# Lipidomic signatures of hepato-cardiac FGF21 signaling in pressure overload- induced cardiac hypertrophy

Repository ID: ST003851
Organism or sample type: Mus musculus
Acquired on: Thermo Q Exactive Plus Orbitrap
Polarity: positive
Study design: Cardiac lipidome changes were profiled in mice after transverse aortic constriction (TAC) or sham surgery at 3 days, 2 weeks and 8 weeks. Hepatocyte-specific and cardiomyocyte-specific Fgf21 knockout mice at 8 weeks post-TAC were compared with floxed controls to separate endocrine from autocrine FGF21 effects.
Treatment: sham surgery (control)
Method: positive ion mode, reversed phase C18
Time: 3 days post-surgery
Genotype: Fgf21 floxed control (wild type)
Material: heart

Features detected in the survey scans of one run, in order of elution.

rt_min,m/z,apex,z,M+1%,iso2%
4.48,760.4915,8.9e4,1,37,-
4.48,832.4886,8.3e4,-,-,-
4.48,576.4184,7.1e4,-,-,-
4.50,810.5075,5.3e5,1,48,-
4.50,728.5228,2.2e5,1,48,-
4.50,632.4805,1.7e5,1,41,-
4.50,881.5148,1.7e5,-,-,-
4.54,522.4648,1.5e6,1,30,-
4.54,536.4805,1.0e6,1,33,-
4.54,435.3597,5.6e5,1,23,-
4.54,492.4623,5.0e5,1,32,-
4.54,838.5595,3.5e5,1,50,12
4.54,480.4177,2.6e5,1,23,-
4.54,494.4333,1.7e5,-,-,-
4.54,562.5407,8.8e4,-,-,-
4.54,508.4490,8.4e4,-,-,-
4.55,339.2889,2.8e5,1,23,-
4.55,385.2735,2.0e5,1,26,-
4.55,195.1227,1.4e5,-,-,-
4.55,843.5152,1.2e5,1,47,-
4.57,752.5384,2.8e5,1,48,-
4.57,710.4910,1.8e5,1,47,-
4.57,723.4865,1.5e5,1,40,-
4.57,766.5540,1.4e5,1,48,-
4.57,724.5070,1.1e5,1,41,-
4.57,647.4229,7.9e4,-,-,-
4.57,612.4839,6.9e4,-,-,-
4.59,717.5545,1.1e5,1,45,-
4.62,806.5338,1.7e5,1,51,-
4.64,525.4993,7.0e5,1,35,-
4.64,608.4653,6.4e5,1,34,6
4.64,438.3939,5.1e5,1,28,-
4.64,539.5150,3.7e5,1,33,-
4.64,483.4520,2.6e5,1,30,-
4.64,497.4677,1.2e5,-,-,-
4.66,868.5105,1.2e5,1,52,-
4.67,933.6323,3.2e5,1,58,22
4.67,863.5551,2.8e5,1,46,15
4.67,947.6480,2.1e5,1,57,-
4.67,891.5856,1.8e5,1,57,-
4.67,647.5034,1.8e5,1,52,-
4.67,905.6010,1.6e5,1,65,-
4.67,796.5490,1.2e5,1,47,-
4.67,846.5281,1.0e5,1,47,-
4.67,866.5693,1.0e5,1,70,-
4.69,195.1224,1.6e5,-,-,-
4.69,332.2071,1.1e5,-,-,-
4.70,900.5538,1.4e6,1,56,16
4.70,808.4886,9.0e5,1,49,11
4.70,512.4672,2.6e5,1,32,-
4.70,830.4706,2.2e5,1,49,-
4.70,916.5244,1.6e5,1,56,-
4.70,985.5285,1.4e5,1,60,-
4.70,484.4870,1.0e5,-,-,-
4.72,754.5383,1.5e6,1,46,11
4.72,816.5536,5.5e5,1,54,12
4.72,472.4356,4.8e5,1,28,-
4.72,427.3777,4.2e5,1,27,-
4.72,894.5998,3.7e5,1,60,19
4.72,936.6218,3.0e5,1,55,-
4.72,486.4512,2.3e5,1,28,-
4.72,514.4827,1.3e5,-,-,-
4.72,444.4042,1.2e5,-,-,-
4.72,425.4906,1.1e5,-,-,-
4.72,764.6245,1.0e5,1,40,-
4.72,776.5209,9.0e4,1,46,-
4.72,528.4983,8.7e4,-,-,-
4.72,479.3702,7.8e4,-,-,-
4.74,376.3127,1.4e6,2,48,-
4.74,429.3722,5.6e5,1,32,-
4.75,195.1225,1.6e5,-,-,-
4.75,862.6072,1.2e5,1,44,-
4.75,386.2535,7.3e4,-,-,-
4.77,854.5694,1.3e6,1,57,15
4.77,826.5355,5.8e5,1,48,-
4.77,850.5743,1.8e5,1,59,-
4.77,876.5516,7.6e4,1,64,-
4.77,911.5128,7.2e4,-,-,-
4.78,675.5437,1.1e6,1,38,7
4.78,697.5253,1.0e5,1,37,-
4.78,736.4911,7.4e4,-,-,-
4.82,623.5036,1.5e6,1,44,9
4.82,415.9772,6.8e5,3,83,-
4.82,905.5145,4.7e5,1,53,15
4.82,883.5328,4.0e5,1,48,20
4.82,1245.9186,3.4e5,1,81,32
4.82,707.5567,2.1e5,1,46,-
4.82,928.5905,1.9e5,1,53,-
4.82,927.4968,1.6e5,1,42,-
4.82,942.6063,9.6e4,1,50,-
4.83,623.4636,1.6e6,2,82,-
4.83,790.5380,5.8e5,1,46,12
4.84,830.5693,1.2e6,1,51,15
4.85,836.5911,2.8e5,1,56,35
4.87,800.5196,1.3e6,1,48,-
4.87,599.5032,1.5e5,1,48,-
4.87,885.4976,1.4e5,1,47,-
4.87,788.5428,1.3e5,1,53,-
4.87,816.4945,1.1e5,1,53,-
4.87,446.3111,8.7e4,-,-,-
4.87,793.4982,7.6e4,-,-,-
4.89,762.5438,1.2e5,1,47,-
4.95,430.6525,1.4e6,3,73,-
4.95,802.5357,1.0e6,1,43,-
4.95,1289.9438,7.4e5,1,80,33
4.95,812.5581,7.0e5,1,49,-
4.95,649.5187,2.7e5,1,51,-
4.95,926.5744,2.2e5,1,55,-
4.95,323.2409,1.1e5,2,40,-
4.95,931.5299,9.9e4,1,46,-
4.95,887.5129,9.7e4,-,-,-
4.95,909.5482,9.0e4,1,49,-
4.95,870.5232,6.9e4,-,-,-
4.96,678.5067,2.2e5,1,40,-
4.96,323.4918,9.0e4,-,-,-
4.96,818.5091,8.6e4,1,51,-
4.96,834.6006,7.4e4,-,-,-
4.96,880.4860,7.3e4,-,-,-
4.98,468.4040,4.3e5,1,28,-
4.98,838.6068,2.9e5,1,47,-
4.98,858.5037,2.3e5,1,55,17
4.98,822.5623,1.2e5,1,45,-
4.99,723.5407,5.3e5,1,44,9
4.99,766.5381,2.3e5,1,53,-
5.01,448.4352,2.7e5,1,30,-
5.01,339.2885,2.6e5,1,21,-
5.01,337.2728,1.9e5,1,28,-
5.01,774.5070,1.6e5,1,48,-
5.01,518.5138,8.4e4,-,-,-
5.01,806.5124,8.1e4,-,-,-
5.01,795.5143,7.2e4,-,-,-
5.02,790.5592,1.3e5,1,46,-
5.02,892.5250,9.4e4,1,47,-
5.02,242.2588,7.4e4,-,-,-
5.02,773.5336,7.0e4,-,-,-
5.04,912.6214,2.6e5,1,56,21
5.04,705.5536,1.9e5,1,53,-
5.04,808.5123,1.7e5,1,59,-
5.04,870.5987,1.2e5,1,59,-
5.05,812.5222,5.3e5,1,52,17
5.05,894.5212,1.1e5,-,-,-
5.05,818.5314,9.9e4,1,40,-
5.05,784.4883,9.4e4,1,57,-
5.05,834.5048,8.0e4,-,-,-
5.07,762.5070,8.7e5,1,46,12
5.07,195.1224,1.5e5,-,-,-
5.08,816.5524,7.7e5,1,50,14
5.09,842.5089,1.9e5,1,50,-
5.09,911.5125,1.6e5,1,53,-
5.09,420.2954,7.8e4,-,-,-
5.11,814.5738,5.0e5,1,52,12
5.11,848.5926,8.9e4,1,59,-
5.12,876.5590,1.2e6,1,49,-
5.12,862.6062,9.0e5,1,56,13
5.12,880.5654,6.7e5,1,67,18
5.12,788.5235,2.2e5,1,43,-
5.12,904.5900,2.0e5,1,57,-
5.12,498.4146,1.5e5,-,-,-
5.12,738.5429,1.4e5,-,-,-
5.12,918.6059,1.3e5,1,63,-
5.13,859.5327,5.9e5,1,46,17
5.13,881.5152,5.0e5,1,47,14
5.13,938.6372,1.8e5,1,62,-
5.13,903.4957,1.3e5,1,49,-
5.13,476.3216,6.9e4,-,-,-
5.15,864.5894,1.9e6,1,54,18
5.15,736.4912,1.4e6,1,41,11
5.15,728.5223,1.1e5,1,41,-
5.15,886.5710,8.5e4,-,-,-
5.15,960.6524,7.2e4,-,-,-
5.16,834.5266,2.9e5,-,-,-
5.16,758.4733,1.5e5,1,39,-
5.17,1106.7818,1.9e5,1,57,-
5.19,554.3955,4.0e5,-,-,-
5.19,872.5788,2.5e5,1,53,-
5.19,907.5292,2.4e5,1,54,-
5.19,776.5214,1.1e5,1,52,-
5.21,704.5225,4.3e5,1,45,10
5.21,742.5380,1.5e5,1,49,-
5.21,930.6062,1.3e5,1,49,-
5.22,818.5705,5.2e5,1,57,-
5.22,852.5304,3.9e5,-,-,-
5.22,890.6263,3.0e5,-,-,-
5.22,542.5655,1.3e5,-,-,-
5.24,645.4753,1.4e6,2,69,-
5.24,298.1857,9.1e4,-,-,-
5.26,738.5075,6.6e5,1,40,-
5.26,430.6522,6.0e5,3,66,-
5.26,768.5510,4.3e5,1,43,-
5.26,1267.3310,3.3e5,-,-,-
5.26,846.5948,3.2e5,-,-,-
5.26,1273.8074,2.8e5,2,118,-
5.26,1289.9433,2.4e5,1,72,-
5.26,1264.8206,1.8e5,-,-,-
5.26,1257.3385,1.8e5,-,-,-
5.26,195.1223,1.7e5,-,-,-
5.27,885.5459,7.3e5,1,50,-
5.27,831.3445,2.8e5,-,-,-
5.27,829.7817,2.5e5,-,-,-
5.27,842.0560,2.4e5,-,-,-
